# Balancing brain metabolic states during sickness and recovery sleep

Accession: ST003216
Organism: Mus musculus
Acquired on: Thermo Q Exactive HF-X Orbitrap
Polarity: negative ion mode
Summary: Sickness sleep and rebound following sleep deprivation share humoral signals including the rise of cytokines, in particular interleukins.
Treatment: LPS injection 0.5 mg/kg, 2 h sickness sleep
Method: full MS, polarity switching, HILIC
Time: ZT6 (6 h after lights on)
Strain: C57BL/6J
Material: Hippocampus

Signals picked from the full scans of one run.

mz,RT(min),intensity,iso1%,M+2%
73.0294,13.50,2.6e6,-,-
863.8842,13.50,3.2e5,-,-
96.9695,13.52,2.5e6,-,-
176.9606,13.52,2.4e6,-,-
145.0981,13.52,7.6e5,-,-
157.1232,13.54,4.7e6,-,-
93.0345,13.54,4.4e6,-,-
129.0920,13.54,2.6e6,-,-
238.8915,13.54,2.2e6,-,-
166.9936,13.55,1.5e6,-,-
138.0195,13.57,3.8e6,-,-
101.0607,13.59,4.4e6,-,-
94.9902,13.59,4.0e6,-,-
84.0090,13.59,1.8e6,-,-
106.9646,13.59,3.4e5,-,-
174.9755,13.61,1.2e6,-,-
174.9700,13.61,3.1e5,-,-
214.9366,13.63,1.6e6,-,-
112.0515,13.63,1.5e6,-,-
96.9695,13.65,2.3e6,-,-
156.9299,13.65,2.9e5,-,-
414.8555,13.70,1.3e6,-,-
174.9376,13.70,1.1e6,-,-
478.7905,13.70,5.3e5,-,-
143.1076,13.72,3.5e6,-,-
96.9695,13.72,2.4e6,-,-
512.8324,13.72,7.4e5,-,-
157.1232,13.74,4.6e6,-,-
73.0294,13.74,2.8e6,-,-
238.8844,13.76,7.2e5,-,-
132.2698,13.76,3.1e5,-,-
398.8241,13.78,3.8e6,-,-
87.0450,13.78,3.3e6,-,-
198.9084,13.78,9.0e5,-,-
171.1390,13.80,1.7e6,-,-
93.0012,13.80,9.5e5,-,-
209.8931,13.80,3.3e5,-,-
121.0293,13.82,4.5e6,-,-
516.8037,13.82,3.9e5,-,-
176.9606,13.83,2.1e6,-,-
494.8219,13.83,1.8e6,-,-
174.9521,13.83,1.4e6,-,-
79.7154,13.83,2.9e5,-,-
94.9902,13.85,3.9e6,-,-
670.7866,13.85,1.1e6,-,-
178.9151,13.85,3.3e5,-,-
173.1043,13.87,1.8e6,-,-
174.9623,13.87,8.0e5,-,-
174.9524,13.91,1.4e6,-,-
174.9752,13.93,1.2e6,-,-
94.9902,13.95,3.7e6,-,-
173.1043,13.95,2.6e6,7,-
183.1124,13.95,1.8e6,-,-
94.9902,13.97,3.7e6,-,-
219.1752,13.97,3.5e6,-,-
87.0450,13.97,3.4e6,-,-
176.9606,13.97,2.4e6,-,-
89.0243,13.97,1.1e6,-,-
131.0824,13.97,4.3e5,-,-
700.9969,13.97,3.4e5,-,-
121.0293,13.98,4.1e6,-,-
158.9252,13.98,2.5e6,-,-
214.9365,13.98,1.7e6,-,-
94.9901,14.00,3.2e6,-,-
129.0920,14.00,2.4e6,-,-
112.0515,14.00,1.6e6,-,-
93.0012,14.00,8.2e5,-,-
174.9590,14.02,3.3e6,-,-
156.9506,14.02,3.0e5,-,-
143.1076,14.04,3.7e6,-,-
138.0195,14.04,3.7e6,-,-
84.0090,14.04,1.7e6,-,-
121.0293,14.06,4.4e6,-,-
101.0607,14.06,4.3e6,-,-
93.0345,14.06,4.3e6,-,-
219.1753,14.06,3.7e6,-,-
174.9383,14.06,1.2e6,-,-
156.9495,14.06,4.0e5,-,-
171.1390,14.08,1.6e6,-,-
94.9902,14.10,3.7e6,1,-
174.9380,14.10,1.2e6,-,-
174.9739,14.10,6.7e5,-,-
350.9088,14.10,4.2e5,-,-
156.9302,14.10,3.8e5,-,-
89.0243,14.12,1.2e6,-,-
138.0195,14.13,3.7e6,-,-
87.0451,14.13,3.4e6,-,-
165.0191,14.15,3.5e5,-,-
101.0607,14.19,4.4e6,-,-
121.0294,14.19,4.3e6,-,-
94.9903,14.21,3.4e6,-,-
176.9606,14.21,2.1e6,-,-
174.9524,14.21,1.3e6,-,-
174.9762,14.23,1.0e6,-,-
350.9086,14.23,4.0e5,-,-
93.0345,14.25,4.1e6,-,-
112.0515,14.25,2.0e6,5,-
174.9520,14.25,1.5e6,-,-
143.1076,14.27,3.2e6,-,-
174.9381,14.27,1.1e6,-,-
